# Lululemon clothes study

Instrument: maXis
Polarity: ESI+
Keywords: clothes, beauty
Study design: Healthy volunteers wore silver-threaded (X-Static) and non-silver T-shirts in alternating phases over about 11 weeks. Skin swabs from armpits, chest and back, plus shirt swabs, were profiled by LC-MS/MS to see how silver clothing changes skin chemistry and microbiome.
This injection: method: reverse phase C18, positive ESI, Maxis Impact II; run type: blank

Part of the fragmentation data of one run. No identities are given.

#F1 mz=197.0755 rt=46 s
148.0146 / 0.32, 163.0789 / 0.15, 166.9468 / 0.37, 175.0425 / 0.31, 197.0765 / 1.00

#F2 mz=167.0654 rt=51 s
84.9597 / 0.32, 130.9677 / 0.27, 148.9803 / 0.23, 150.0078 / 0.17, 151.0095 / 0.35, 151.0927 / 0.24, 167.0668 / 1.00

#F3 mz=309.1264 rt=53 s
94.0647 / 0.68, 147.0492 / 1.00, 161.0960 / 0.86, 167.0663 / 0.65, 177.0133 / 0.46, 217.0499 / 0.89, 227.1579 / 0.68, 239.0207 / 0.59, 255.8974 / 0.62, 273.1852 / 0.86, 307.1667 / 0.65

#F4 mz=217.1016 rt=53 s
143.9958 / 0.12, 157.0820 / 0.06, 158.9947 / 0.07, 163.1192 / 0.10, 169.0009 / 0.11, 171.1383 / 0.11, 174.9736 / 0.07, 181.0929 / 0.11, 189.1069 / 0.08, 197.0091 / 0.10, 200.0001 / 0.07, 214.2190 / 0.04, 214.9308 / 0.04, 217.1055 / 1.00

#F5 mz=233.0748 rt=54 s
96.0567 / 0.78, 117.0871 / 0.69, 197.0595 / 0.64, 199.0915 / 0.58, 217.1055 / 1.00

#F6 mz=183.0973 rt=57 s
84.9653 / 0.26, 86.9389 / 0.26, 89.9409 / 0.45, 98.9751 / 0.20, 114.9616 / 0.23, 131.9701 / 0.20, 137.0628 / 0.23, 141.9611 / 0.32, 141.9789 / 0.30, 148.9740 / 0.20, 149.9834 / 0.31, 159.9677 / 1.00, 162.0110 / 0.25, 164.9722 / 0.27, 165.0939 / 0.22, 167.0083 / 0.24, 177.9791 / 0.61, 183.0997 / 0.61

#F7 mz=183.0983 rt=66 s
91.0359 / 0.21, 117.9616 / 0.13, 125.0579 / 0.30, 125.9593 / 0.20, 131.9724 / 0.25, 141.9575 / 0.57, 150.9556 / 0.16, 157.0846 / 0.18, 159.9699 / 1.00, 160.9418 / 0.20, 162.0098 / 0.25, 165.0940 / 0.25, 174.9869 / 0.16, 177.9803 / 0.27, 183.1011 / 0.71

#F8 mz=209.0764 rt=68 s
83.9202 / 0.14, 85.1029 / 0.12, 97.0175 / 0.02, 97.9928 / 0.16, 105.0345 / 0.08, 109.0687 / 0.10, 141.0856 / 0.04, 149.0592 / 0.10, 169.1200 / 0.08, 191.0507 / 0.14, 193.0793 / 0.10, 209.0784 / 1.00

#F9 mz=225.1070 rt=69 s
93.0687 / 0.66, 97.9652 / 0.73, 109.1020 / 0.55, 141.9575 / 0.16, 159.9655 / 1.00, 160.9619 / 0.39, 161.8145 / 0.27, 167.0623 / 0.34, 169.0812 / 0.55, 189.1261 / 0.59, 206.0840 / 0.48, 206.9826 / 0.82, 207.1402 / 0.50, 209.0737 / 0.39

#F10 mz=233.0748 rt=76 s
95.0834 / 0.60, 145.0948 / 0.64, 167.0701 / 1.00, 169.0062 / 0.40, 199.1197 / 0.55, 205.0401 / 0.62, 216.9443 / 0.64, 217.0763 / 0.52

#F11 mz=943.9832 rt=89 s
611.0543 / 0.16, 615.6015 / 0.18, 684.6913 / 0.24, 707.1018 / 0.16, 721.3544 / 0.15, 753.9346 / 0.10, 790.9882 / 0.10, 800.0707 / 0.12, 806.6918 / 0.19, 816.7628 / 0.12, 818.8643 / 0.08, 844.6456 / 0.14, 880.8871 / 0.16, 881.7858 / 0.08, 904.1132 / 0.14, 907.2117 / 0.13, 931.1263 / 0.12, 943.9935 / 1.00

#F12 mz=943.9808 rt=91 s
200.2539 / 0.27, 223.1033 / 0.64, 277.9159 / 0.27, 313.9107 / 1.00, 321.9212 / 0.29, 383.7407 / 0.13, 427.0912 / 0.20, 594.7178 / 0.20, 649.4917 / 0.40, 753.1145 / 0.33, 769.9749 / 0.36, 792.3104 / 0.56, 802.7146 / 0.69, 901.9945 / 0.56, 936.7861 / 0.40, 937.4872 / 0.44, 940.9905 / 0.60

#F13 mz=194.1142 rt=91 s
107.0505 / 0.52, 140.9155 / 0.61, 152.9638 / 0.59, 158.9736 / 0.55, 174.9716 / 1.00, 175.0265 / 0.73, 176.9339 / 0.95, 176.9818 / 0.36

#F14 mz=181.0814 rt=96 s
97.9574 / 0.10, 113.9643 / 0.13, 123.0440 / 0.09, 129.9805 / 0.08, 130.0463 / 0.15, 141.9576 / 0.23, 144.9941 / 0.10, 149.9834 / 0.07, 157.9745 / 0.11, 159.9718 / 0.25, 160.0739 / 0.03, 177.9806 / 0.10, 181.0832 / 1.00

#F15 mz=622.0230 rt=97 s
157.0822 / 0.21, 193.0822 / 0.21, 212.9183 / 0.23, 229.0739 / 0.23, 254.9299 / 0.28, 267.9312 / 0.19, 307.9794 / 0.23, 331.9563 / 0.23, 333.9367 / 0.30, 340.2218 / 0.20, 349.9622 / 0.22, 389.8112 / 0.22, 477.9886 / 0.30, 540.0056 / 0.36, 555.7905 / 0.23, 558.7570 / 0.23, 577.2045 / 0.20, 622.0306 / 1.00

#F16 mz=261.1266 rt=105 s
139.0376 / 0.10, 143.1083 / 0.09, 157.0522 / 0.10, 219.0407 / 0.13, 222.1197 / 0.13, 226.9989 / 0.12, 233.0698 / 0.22, 239.9175 / 0.17, 243.0306 / 0.11, 245.0715 / 0.10, 245.1993 / 0.08, 255.0698 / 0.09, 261.1303 / 1.00

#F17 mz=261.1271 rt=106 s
113.0605 / 0.68, 183.9881 / 0.68, 197.0736 / 0.46, 202.0672 / 0.62, 219.0909 / 0.76, 222.9872 / 0.78, 223.0170 / 0.51, 224.0621 / 0.62, 225.1425 / 0.70, 242.0692 / 0.59, 243.2450 / 1.00, 245.9265 / 0.84

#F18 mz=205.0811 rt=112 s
113.0902 / 0.12, 115.9930 / 0.09, 135.9484 / 0.15, 147.0420 / 0.14, 170.9979 / 0.11, 171.0995 / 0.09, 181.0557 / 0.12, 205.0848 / 1.00

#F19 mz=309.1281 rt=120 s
114.9913 / 0.09, 115.0746 / 0.12, 194.1684 / 0.11, 195.0852 / 0.09, 197.0818 / 0.11, 222.0513 / 0.17, 225.1722 / 0.18, 233.0575 / 0.13, 247.0832 / 0.08, 258.0585 / 0.10, 259.8628 / 0.12, 267.0775 / 0.08, 267.1427 / 0.09, 273.1522 / 0.08, 290.0026 / 0.10, 307.1584 / 0.08, 307.2526 / 0.09, 309.1302 / 1.00

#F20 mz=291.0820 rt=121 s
83.0488 / 0.08, 95.0854 / 0.07, 123.0449 / 0.45, 123.1015 / 0.09, 139.0386 / 1.00, 140.0422 / 0.12, 147.0455 / 0.08, 151.0438 / 0.10, 163.0355 / 0.08, 165.0518 / 0.27, 166.0601 / 0.16, 170.0539 / 0.10, 189.0515 / 0.12, 207.0672 / 0.16, 208.0721 / 0.08, 223.0736 / 0.07, 250.0726 / 0.07, 270.0609 / 0.08

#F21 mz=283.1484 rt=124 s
123.1170 / 0.17, 125.0269 / 0.20, 151.0316 / 0.22, 171.1568 / 0.17, 174.0715 / 0.25, 185.0108 / 0.11, 205.1163 / 0.10, 206.1272 / 0.19, 223.0983 / 0.22, 224.8947 / 0.15, 265.0834 / 0.13, 265.1525 / 0.18, 267.0356 / 0.10, 281.1523 / 0.15, 283.1501 / 1.00

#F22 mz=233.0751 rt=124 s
213.9260 / 1.00, 215.1297 / 0.89, 217.1058 / 0.85, 223.0855 / 0.89, 228.9174 / 0.82

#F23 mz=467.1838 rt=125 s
155.0671 / 0.53, 201.0438 / 0.64, 225.0142 / 0.41, 236.1019 / 0.45, 239.0856 / 0.45, 261.1071 / 0.47, 265.1353 / 0.40, 267.1219 / 1.00, 267.1561 / 0.50, 330.7856 / 0.81, 339.0623 / 0.50, 367.0653 / 0.41, 367.1111 / 0.48, 380.1524 / 0.60, 394.1010 / 0.66, 402.0436 / 0.48, 420.9934 / 0.40, 439.0766 / 0.45

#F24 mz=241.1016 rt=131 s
98.9732 / 0.15, 136.9813 / 0.17, 177.0955 / 0.17, 181.0529 / 0.23, 196.0964 / 0.12, 211.0511 / 0.19, 218.0634 / 0.26, 219.0055 / 0.13, 219.0467 / 0.20, 223.0289 / 0.12, 223.0527 / 0.16, 235.0442 / 0.13, 241.1056 / 1.00

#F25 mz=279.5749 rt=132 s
95.0329 / 0.26, 125.0245 / 0.24, 128.9991 / 0.25, 143.0058 / 0.27, 158.9948 / 0.20, 170.0589 / 0.25, 184.0637 / 0.20, 195.0157 / 0.23, 196.0535 / 0.54, 202.0586 / 0.20, 208.0987 / 0.26, 211.0566 / 0.23, 249.0845 / 0.24, 251.0938 / 0.22, 259.0449 / 0.22, 268.0700 / 1.00, 269.0731 / 0.23, 277.0797 / 0.31

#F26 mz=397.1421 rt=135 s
131.0520 / 0.33, 159.0752 / 0.28, 167.0726 / 1.00, 183.0762 / 0.39, 204.0763 / 0.29, 209.0814 / 0.43, 221.0732 / 0.31, 223.0912 / 0.29, 227.1306 / 0.36, 234.0854 / 0.53, 236.1016 / 0.43, 241.0509 / 0.30, 283.1525 / 0.35, 286.9957 / 0.36, 337.0188 / 0.34, 338.1128 / 0.28, 361.0083 / 0.26, 395.1371 / 0.30

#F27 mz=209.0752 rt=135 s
105.0243 / 0.13, 123.0405 / 0.14, 127.0366 / 0.10, 137.9595 / 0.09, 149.0653 / 0.08, 151.1122 / 0.10, 165.0913 / 0.11, 169.1150 / 0.10, 178.0667 / 0.11, 179.0300 / 0.12, 191.1059 / 0.08, 193.1264 / 0.12, 193.1624 / 0.10, 209.0770 / 1.00

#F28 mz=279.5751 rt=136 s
99.9742 / 0.18, 169.0490 / 0.24, 170.0594 / 0.19, 170.9978 / 0.22, 175.0080 / 0.19, 185.0160 / 0.19, 185.0804 / 0.73, 193.0462 / 0.28, 196.0656 / 0.19, 204.0796 / 0.19, 209.0335 / 0.19, 223.0559 / 0.32, 234.0528 / 0.21, 249.1084 / 0.20, 259.0594 / 0.48, 260.0684 / 0.32, 268.0260 / 0.21, 268.0670 / 1.00

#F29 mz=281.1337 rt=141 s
107.0793 / 0.24, 111.0830 / 0.19, 112.0864 / 0.27, 123.0373 / 0.24, 124.0755 / 0.20, 139.0799 / 0.23, 181.0860 / 0.20, 190.9326 / 0.18, 211.9952 / 0.24, 223.0140 / 0.19, 223.1002 / 0.24, 240.0502 / 0.20, 245.0341 / 0.19, 263.9058 / 0.20, 265.1443 / 0.20, 265.1805 / 0.25, 268.0746 / 0.30, 281.1370 / 1.00

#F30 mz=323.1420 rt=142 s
127.0748 / 0.19, 177.0583 / 0.18, 189.0741 / 0.09, 192.9134 / 0.22, 207.0887 / 0.14, 209.0824 / 0.18, 218.1603 / 0.23, 230.1270 / 0.15, 236.1078 / 0.23, 278.0386 / 0.16, 285.1397 / 0.24, 294.1071 / 0.15, 304.0184 / 0.17, 305.0993 / 0.23, 305.1341 / 0.29, 306.0880 / 0.16, 307.1551 / 0.24, 323.1442 / 1.00

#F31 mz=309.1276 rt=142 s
157.1021 / 0.14, 158.0846 / 0.14, 170.0745 / 0.16, 230.0847 / 0.12, 240.0748 / 0.12, 240.9859 / 0.06, 243.0524 / 0.08, 255.1277 / 0.10, 266.2809 / 0.11, 277.2157 / 0.09, 280.0612 / 0.10, 289.1386 / 0.14, 307.1097 / 0.06, 307.2947 / 0.06, 309.1292 / 1.00

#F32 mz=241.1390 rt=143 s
109.1062 / 0.10, 121.0638 / 0.11, 123.0814 / 0.12, 123.1168 / 0.13, 130.9995 / 0.12, 137.1210 / 0.12, 145.0611 / 0.10, 150.1003 / 0.11, 158.9947 / 0.11, 163.1141 / 0.11, 171.0289 / 0.15, 177.0582 / 0.18, 177.0910 / 0.14, 195.1352 / 0.10, 205.0874 / 0.10, 224.0946 / 0.11, 225.1811 / 0.13, 241.1410 / 1.00

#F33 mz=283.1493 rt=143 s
85.0845 / 0.16, 98.9750 / 0.15, 141.0738 / 0.16, 147.0226 / 0.16, 159.0022 / 0.18, 179.0432 / 0.21, 183.1003 / 0.15, 189.0822 / 0.17, 225.1107 / 0.17, 231.1461 / 0.16, 245.0526 / 0.23, 247.1281 / 0.16, 263.9105 / 0.17, 265.1089 / 0.18, 265.1437 / 0.34, 267.1589 / 0.20, 276.3342 / 0.19, 283.1526 / 1.00

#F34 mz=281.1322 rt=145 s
175.1081 / 0.11, 200.0087 / 0.13, 203.0989 / 0.12, 205.1104 / 0.18, 208.0730 / 0.13, 227.0139 / 0.11, 239.0792 / 0.11, 245.0996 / 0.13, 258.0555 / 0.11, 263.0929 / 0.12, 263.8881 / 0.13, 265.1383 / 0.26, 275.0416 / 0.11, 279.0424 / 0.13, 279.1234 / 0.15, 279.1688 / 0.16, 279.2520 / 0.13, 281.1364 / 1.00

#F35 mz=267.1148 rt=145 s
161.1061 / 0.56, 193.0158 / 0.83, 194.9991 / 0.78, 197.9384 / 0.67, 204.1390 / 0.69, 205.2017 / 0.50, 209.1199 / 0.50, 214.9309 / 0.75, 231.1100 / 0.47, 249.1487 / 1.00, 250.1166 / 0.78

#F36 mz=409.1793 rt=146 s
127.0390 / 0.13, 175.1321 / 0.10, 186.9718 / 0.12, 191.0704 / 0.10, 209.0539 / 0.11, 225.1039 / 0.10, 237.1037 / 0.12, 241.1038 / 0.10, 243.0465 / 0.10, 249.1446 / 0.11, 250.0696 / 0.10, 265.0997 / 0.19, 279.1658 / 0.11, 315.0551 / 0.13, 372.9763 / 0.10, 373.2956 / 0.10, 404.9921 / 0.12, 409.1811 / 1.00

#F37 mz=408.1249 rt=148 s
106.0063 / 0.23, 124.0400 / 0.57, 127.0389 / 0.31, 149.0215 / 0.24, 208.1045 / 0.19, 250.0710 / 0.20, 251.0876 / 0.21, 261.1165 / 0.23, 268.0821 / 0.28, 268.1626 / 0.24, 276.1249 / 0.25, 278.1552 / 0.19, 314.0058 / 0.25, 314.6590 / 0.32, 367.1413 / 0.20, 377.6518 / 0.25, 386.0261 / 0.29, 408.1309 / 1.00

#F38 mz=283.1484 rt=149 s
107.0863 / 0.06, 125.0965 / 0.04, 129.1146 / 0.04, 158.0571 / 0.04, 161.0606 / 0.07, 163.0888 / 0.06, 169.0528 / 0.05, 197.1211 / 0.06, 201.0917 / 0.04, 212.9211 / 0.04, 222.0841 / 0.04, 225.1126 / 0.04, 265.1418 / 0.20, 266.1510 / 0.05, 267.1201 / 0.05, 281.0920 / 0.04, 281.1421 / 0.11, 283.1505 / 1.00

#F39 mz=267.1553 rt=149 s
83.9167 / 0.09, 125.0936 / 0.13, 163.0761 / 0.14, 164.1179 / 0.15, 181.0877 / 0.13, 187.0478 / 0.13, 189.0221 / 0.12, 192.9079 / 0.09, 200.0481 / 0.14, 231.0555 / 0.15, 233.1398 / 0.12, 249.1115 / 0.10, 249.1412 / 0.10, 253.9230 / 0.14, 267.1567 / 1.00

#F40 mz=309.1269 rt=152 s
122.0189 / 0.19, 129.9600 / 0.12, 147.1241 / 0.11, 181.0551 / 0.11, 206.0698 / 0.11, 223.0021 / 0.13, 225.0618 / 0.13, 227.0559 / 0.11, 245.1152 / 0.11, 251.0939 / 0.11, 259.0290 / 0.15, 259.8566 / 0.11, 261.9313 / 0.11, 263.0348 / 0.11, 266.0698 / 0.13, 299.0320 / 0.15, 307.1162 / 0.11, 309.1300 / 1.00

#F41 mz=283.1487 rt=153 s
85.0700 / 0.12, 127.1041 / 0.11, 163.0686 / 0.17, 163.1144 / 0.11, 179.1021 / 0.11, 184.9945 / 0.10, 190.9988 / 0.11, 209.1201 / 0.10, 212.0716 / 0.16, 222.0665 / 0.11, 230.1333 / 0.11, 243.2389 / 0.11, 251.0846 / 0.15, 251.1256 / 0.13, 265.1414 / 0.16, 266.1468 / 0.14, 267.1593 / 0.11, 283.1503 / 1.00

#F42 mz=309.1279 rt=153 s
81.0699 / 0.10, 107.0505 / 0.12, 112.0380 / 0.08, 129.1283 / 0.09, 143.1013 / 0.12, 165.0905 / 0.14, 174.9686 / 0.10, 194.9770 / 0.10, 223.0647 / 0.12, 241.1037 / 0.10, 248.1397 / 0.08, 250.1073 / 0.10, 251.0909 / 0.10, 252.1144 / 0.10, 269.1388 / 0.11, 295.0714 / 0.10, 307.1484 / 0.11, 309.1321 / 1.00

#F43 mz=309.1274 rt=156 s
151.1244 / 0.16, 166.0798 / 0.10, 175.1317 / 0.12, 185.1162 / 0.12, 190.0282 / 0.19, 190.1353 / 0.10, 192.9133 / 0.08, 203.0647 / 0.08, 207.1032 / 0.12, 223.0019 / 0.10, 263.7521 / 0.08, 265.1311 / 0.15, 266.9572 / 0.08, 285.0253 / 0.12, 290.1519 / 0.14, 293.0833 / 0.09, 307.1547 / 0.14, 309.1314 / 1.00

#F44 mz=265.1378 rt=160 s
115.0790 / 0.31, 125.0647 / 0.33, 130.0645 / 0.37, 135.0813 / 0.38, 137.1328 / 0.33, 187.0642 / 0.32, 203.1927 / 0.31, 207.0981 / 1.00, 208.1018 / 0.37, 219.0724 / 0.64, 223.1093 / 0.33, 227.0620 / 0.32, 237.0483 / 0.34, 244.1217 / 0.41, 249.0753 / 0.39, 249.1067 / 0.41, 249.1434 / 0.44, 251.0682 / 0.38

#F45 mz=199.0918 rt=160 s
111.0851 / 0.15, 129.0988 / 0.18, 129.9782 / 0.09, 153.0574 / 0.13, 163.0762 / 0.09, 176.9869 / 0.08, 180.0575 / 0.10, 181.0851 / 0.08, 199.0931 / 1.00

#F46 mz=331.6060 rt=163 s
98.9751 / 0.19, 136.0016 / 0.19, 137.0977 / 0.19, 149.0655 / 0.20, 167.0708 / 0.24, 179.0806 / 0.21, 189.0905 / 0.21, 221.1175 / 0.18, 230.0484 / 0.19, 238.0271 / 0.18, 249.1126 / 0.19, 257.0901 / 0.21, 295.1838 / 0.21, 313.0218 / 0.23, 320.1008 / 1.00, 321.1187 / 0.23, 329.1053 / 0.68, 330.0683 / 0.24

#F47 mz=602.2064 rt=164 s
177.0754 / 0.08, 181.0661 / 0.09, 220.0911 / 0.07, 228.9984 / 0.07, 233.1122 / 0.11, 237.1255 / 0.08, 249.1116 / 1.00, 250.1137 / 0.18, 267.1243 / 0.52, 268.1254 / 0.13, 301.1258 / 0.07, 395.1312 / 0.08, 396.0811 / 0.08, 443.1665 / 0.10, 444.1001 / 0.07, 474.1731 / 0.09, 510.2012 / 0.08, 602.2097 / 0.27

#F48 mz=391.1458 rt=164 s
125.0623 / 0.23, 167.0645 / 0.27, 189.0911 / 0.50, 209.0477 / 0.23, 219.0999 / 1.00, 237.0603 / 0.25, 244.0671 / 0.38, 249.1173 / 0.28, 259.9977 / 0.30, 260.0779 / 0.30, 271.0563 / 0.24, 320.0990 / 0.62, 320.2757 / 0.23, 321.1030 / 0.23, 329.1103 / 0.30, 364.1594 / 0.24, 367.9925 / 0.27, 379.1081 / 0.23

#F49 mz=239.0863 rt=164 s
105.0346 / 0.26, 132.0616 / 0.19, 133.1026 / 0.12, 151.1073 / 0.10, 162.0503 / 0.22, 163.0761 / 0.18, 163.1117 / 0.22, 179.1020 / 0.19, 190.0914 / 0.22, 192.1149 / 0.27, 220.1100 / 0.15, 221.0584 / 0.21, 237.1156 / 0.16, 239.0891 / 1.00

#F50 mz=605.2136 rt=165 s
208.0988 / 0.08, 212.1169 / 0.13, 215.0652 / 0.09, 321.1425 / 0.09, 323.1497 / 0.10, 335.1459 / 0.11, 337.0956 / 0.11, 416.1161 / 0.11, 423.0713 / 0.13, 424.0747 / 0.09, 444.1441 / 0.10, 445.1982 / 0.09, 446.1684 / 0.09, 504.2006 / 0.09, 528.1884 / 0.11, 561.2310 / 0.09, 602.2004 / 0.09, 605.2197 / 1.00

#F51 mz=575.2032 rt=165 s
137.0558 / 0.16, 181.0501 / 0.15, 255.0698 / 0.20, 287.0547 / 0.17, 288.0560 / 0.18, 297.0722 / 0.16, 305.1097 / 0.21, 339.1389 / 0.15, 375.1018 / 0.16, 408.1638 / 0.19, 416.2583 / 0.16, 417.1079 / 0.16, 444.2323 / 0.16, 453.1498 / 0.17, 516.1700 / 0.17, 531.1354 / 0.17, 556.2224 / 0.18, 575.2114 / 1.00

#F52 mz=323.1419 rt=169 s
95.0505 / 0.27, 137.0581 / 0.18, 142.0265 / 0.20, 147.1001 / 0.27, 168.1040 / 0.18, 182.0404 / 0.15, 214.0882 / 0.21, 218.9996 / 0.15, 219.0822 / 0.27, 232.0678 / 0.19, 233.0487 / 0.15, 234.9558 / 0.21, 266.1382 / 0.15, 290.0946 / 0.24, 305.0474 / 0.19, 305.1274 / 0.15, 321.1685 / 0.19, 323.1458 / 1.00

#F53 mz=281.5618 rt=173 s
175.0356 / 0.18, 179.1101 / 0.21, 181.0475 / 1.00, 183.1012 / 0.20, 188.1034 / 0.25, 219.0910 / 0.18, 225.0350 / 0.24, 231.0374 / 0.23, 241.0232 / 0.18, 242.0105 / 0.18, 249.1099 / 0.24, 261.0458 / 0.26, 265.1437 / 0.23, 270.0531 / 0.56, 271.0533 / 0.24, 276.0897 / 0.19, 279.0615 / 0.26, 279.0701 / 0.54

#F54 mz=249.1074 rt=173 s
131.0840 / 0.09, 143.0855 / 0.20, 147.0397 / 0.10, 159.0827 / 0.12, 160.0866 / 0.11, 161.0556 / 0.09, 162.0986 / 0.12, 170.0721 / 0.21, 182.0753 / 0.10, 187.0833 / 0.11, 189.0934 / 0.09, 189.1236 / 0.13, 204.0793 / 0.09, 206.1185 / 0.11, 208.0702 / 0.12, 221.1118 / 0.12, 230.1362 / 0.10, 249.1093 / 1.00

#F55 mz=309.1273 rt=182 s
107.0690 / 0.14, 113.0584 / 0.17, 115.0811 / 0.17, 134.0672 / 0.15, 146.0103 / 0.20, 167.1088 / 0.15, 170.0565 / 0.20, 211.0945 / 0.14, 219.0114 / 0.17, 219.0762 / 0.18, 232.0374 / 0.17, 250.0852 / 0.24, 259.9691 / 0.17, 289.1287 / 0.13, 289.1727 / 0.15, 292.1843 / 0.16, 307.1483 / 0.15, 309.1307 / 1.00

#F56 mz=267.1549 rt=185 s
107.0506 / 0.16, 110.1009 / 0.18, 169.1282 / 0.15, 174.0454 / 0.19, 174.0655 / 0.15, 201.0863 / 0.18, 206.0959 / 0.20, 207.0977 / 0.20, 210.1236 / 0.17, 217.0825 / 0.17, 224.0952 / 0.18, 227.0713 / 0.16, 245.0688 / 0.23, 249.0642 / 0.24, 249.1079 / 0.20, 251.0880 / 0.19, 265.1458 / 0.18, 267.1579 / 1.00

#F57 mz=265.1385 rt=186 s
108.0790 / 0.07, 121.1099 / 0.08, 149.0921 / 0.07, 190.0613 / 0.07, 197.1156 / 0.08, 199.9299 / 0.08, 203.0734 / 0.10, 205.1019 / 0.07, 207.1041 / 0.08, 217.0970 / 0.07, 219.0055 / 0.07, 227.1371 / 0.07, 231.1339 / 0.07, 235.1450 / 0.09, 246.0828 / 0.07, 247.1266 / 0.08, 249.1476 / 0.07, 265.1414 / 1.00

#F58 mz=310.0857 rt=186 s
152.9884 / 0.56, 153.0944 / 0.54, 156.0133 / 0.58, 163.0202 / 0.50, 183.0952 / 0.60, 189.1244 / 0.56, 203.1558 / 0.77, 211.0829 / 0.60, 231.1343 / 0.88, 245.0677 / 0.58, 247.1430 / 0.58, 263.0844 / 0.79, 283.1225 / 0.60, 291.1537 / 0.50, 294.1347 / 0.69, 294.9891 / 0.50, 308.1563 / 1.00, 310.0877 / 0.73

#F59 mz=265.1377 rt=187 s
114.0622 / 0.45, 125.0557 / 0.36, 136.0807 / 0.33, 153.0524 / 0.43, 167.0701 / 0.29, 174.0609 / 0.28, 183.0628 / 0.35, 185.1163 / 0.41, 187.0424 / 0.57, 189.1372 / 0.43, 191.1034 / 0.37, 203.0734 / 0.39, 209.1210 / 0.79, 211.1146 / 0.43, 216.0682 / 0.33, 232.1405 / 0.43, 234.9831 / 0.32, 249.1475 / 1.00

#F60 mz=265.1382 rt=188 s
99.0452 / 0.03, 144.0414 / 0.04, 196.1048 / 0.04, 197.1184 / 0.06, 205.0861 / 0.03, 205.1219 / 0.04, 205.1447 / 0.04, 208.1047 / 0.03, 209.1147 / 0.05, 210.9903 / 0.03, 213.1189 / 0.03, 217.0793 / 0.03, 243.0432 / 0.04, 246.0922 / 0.03, 246.9740 / 0.03, 249.1504 / 0.05, 263.1286 / 0.03, 265.1415 / 1.00

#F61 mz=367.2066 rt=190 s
93.0746 / 0.21, 99.0862 / 0.25, 165.0915 / 0.24, 175.0371 / 0.20, 181.0342 / 0.26, 191.1034 / 0.21, 207.0918 / 0.26, 264.0242 / 0.20, 265.1450 / 0.19, 279.0626 / 0.27, 292.1027 / 0.21, 293.1042 / 0.21, 305.0996 / 0.19, 307.1414 / 0.26, 328.0999 / 0.22, 365.1442 / 0.33, 365.1943 / 0.29, 367.2104 / 1.00

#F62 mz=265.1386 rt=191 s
101.0604 / 0.15, 104.9877 / 0.13, 113.0944 / 0.13, 121.1012 / 0.19, 153.0969 / 0.17, 170.0799 / 0.21, 187.0779 / 0.16, 197.1187 / 0.15, 202.1069 / 0.21, 205.0778 / 0.31, 209.1183 / 0.32, 231.1131 / 0.21, 231.8949 / 0.22, 237.0698 / 0.15, 238.2334 / 0.22, 249.1066 / 0.16, 249.1485 / 0.24, 265.1409 / 1.00

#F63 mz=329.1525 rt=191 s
125.0559 / 0.35, 145.0543 / 0.38, 149.0582 / 0.36, 165.1274 / 0.31, 169.0815 / 0.43, 199.0750 / 0.38, 199.1509 / 0.43, 211.0752 / 1.00, 225.0513 / 0.37, 241.1100 / 0.32, 249.0755 / 0.38, 251.1005 / 0.36, 255.0288 / 0.32, 263.1029 / 0.31, 296.1021 / 0.38, 311.0419 / 0.37, 311.1278 / 0.67, 323.2770 / 0.40

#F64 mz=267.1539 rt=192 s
131.0932 / 0.17, 135.0791 / 0.20, 151.0708 / 0.21, 165.1274 / 0.12, 182.9822 / 0.12, 207.0977 / 0.16, 209.1173 / 0.23, 213.0493 / 0.18, 223.0559 / 0.20, 227.0952 / 0.14, 228.2310 / 0.15, 231.1314 / 0.12, 235.0841 / 0.25, 239.0795 / 0.20, 248.9341 / 0.15, 251.0879 / 0.14, 251.1289 / 0.17, 267.1567 / 1.00

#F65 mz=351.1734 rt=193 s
99.0466 / 0.67, 107.0532 / 0.95, 151.1076 / 0.56, 189.0827 / 0.72, 199.0638 / 0.92, 219.0824 / 0.59, 247.0762 / 0.92, 267.0902 / 0.69, 267.1367 / 0.77, 281.0791 / 0.85, 289.0803 / 0.77, 293.2033 / 0.74, 309.1272 / 0.64, 333.1843 / 0.85, 335.1768 / 1.00, 346.1212 / 0.74, 349.0916 / 0.59, 349.1608 / 0.72

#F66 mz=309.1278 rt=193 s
85.0664 / 0.97, 95.0874 / 1.00, 107.0479 / 0.84, 113.0606 / 0.70, 127.0750 / 0.76, 175.1415 / 0.89, 179.1103 / 0.76, 183.1115 / 0.87, 199.1397 / 0.84, 209.1433 / 0.87, 215.0860 / 0.78, 229.0562 / 0.87, 238.0215 / 0.87, 253.0863 / 0.73, 266.0637 / 0.76, 281.1225 / 0.73, 291.0963 / 0.84, 299.1530 / 0.73

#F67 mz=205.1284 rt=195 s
136.9322 / 0.10, 178.1156 / 0.14, 181.0447 / 0.22, 188.9782 / 0.21, 193.0821 / 0.20, 196.1296 / 0.14, 205.1285 / 1.00

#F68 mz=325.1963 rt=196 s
99.0780 / 0.19, 109.0624 / 0.21, 163.0768 / 0.18, 176.0710 / 0.19, 181.0512 / 0.31, 197.0117 / 0.19, 233.0907 / 0.28, 237.0296 / 0.18, 243.0085 / 0.19, 256.9973 / 0.19, 257.0356 / 0.18, 295.1401 / 0.19, 301.0745 / 0.38, 307.1441 / 0.22, 310.2266 / 0.23, 312.0990 / 0.18, 318.1299 / 0.21, 325.1985 / 1.00

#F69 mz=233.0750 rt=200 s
90.0071 / 0.08, 95.0854 / 0.05, 151.0731 / 0.09, 166.8746 / 0.02, 170.1162 / 0.10, 179.0114 / 0.04, 187.0941 / 0.08, 188.1088 / 0.07, 191.0923 / 0.08, 193.0823 / 0.07, 207.0229 / 0.05, 213.0956 / 0.07, 215.0887 / 0.11, 216.0682 / 0.07, 217.1057 / 0.07, 217.1556 / 0.07, 222.0901 / 0.07, 233.0787 / 1.00

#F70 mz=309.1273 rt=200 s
105.0693 / 0.09, 111.0767 / 0.12, 181.0931 / 0.15, 193.1625 / 0.09, 200.0820 / 0.10, 207.1003 / 0.10, 212.0938 / 0.11, 219.0172 / 0.10, 229.1252 / 0.11, 247.0991 / 0.09, 247.1273 / 0.10, 281.1589 / 0.10, 284.0413 / 0.09, 285.1332 / 0.09, 286.0452 / 0.12, 307.1447 / 0.10, 307.1727 / 0.09, 309.1303 / 1.00

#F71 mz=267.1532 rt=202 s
151.1001 / 0.23, 156.8925 / 0.19, 169.0555 / 0.24, 179.1474 / 0.14, 189.0523 / 0.23, 191.1033 / 0.22, 195.1076 / 0.30, 196.0657 / 0.27, 209.0508 / 0.18, 210.1233 / 0.15, 213.0403 / 0.17, 213.1334 / 0.17, 227.0754 / 0.18, 233.1520 / 0.16, 237.0850 / 0.19, 249.1142 / 0.23, 265.1351 / 0.15, 267.1561 / 1.00

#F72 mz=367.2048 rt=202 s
137.0605 / 0.08, 153.0500 / 0.08, 187.0723 / 0.08, 209.1118 / 0.08, 233.1107 / 0.09, 234.1108 / 0.09, 237.1187 / 0.09, 251.1240 / 0.36, 252.1261 / 0.07, 258.1387 / 0.09, 276.2021 / 0.10, 309.1678 / 0.21, 323.9179 / 0.09, 333.2057 / 0.10, 349.2010 / 0.09, 351.1841 / 0.14, 365.1911 / 0.33, 367.2083 / 1.00

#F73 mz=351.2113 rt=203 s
85.0644 / 0.09, 99.0445 / 0.09, 151.0951 / 0.12, 160.0765 / 0.09, 174.0057 / 0.09, 178.8969 / 0.09, 188.1142 / 0.12, 192.0873 / 0.10, 203.1443 / 0.11, 207.1386 / 0.10, 223.1092 / 0.10, 257.1286 / 0.11, 270.1327 / 0.15, 317.1828 / 0.10, 325.0766 / 0.10, 333.2083 / 0.10, 349.1999 / 0.19, 351.2141 / 1.00

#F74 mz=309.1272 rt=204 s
145.0588 / 0.12, 145.1020 / 0.09, 155.0644 / 0.11, 156.0110 / 0.18, 156.0762 / 0.36, 156.1002 / 0.10, 173.0557 / 0.11, 181.0769 / 0.09, 185.1297 / 0.09, 236.1169 / 0.09, 249.1505 / 0.12, 289.3079 / 0.11, 291.1741 / 0.09, 291.2011 / 0.10, 293.1482 / 0.10, 293.2061 / 0.12, 307.1755 / 0.09, 309.1298 / 1.00
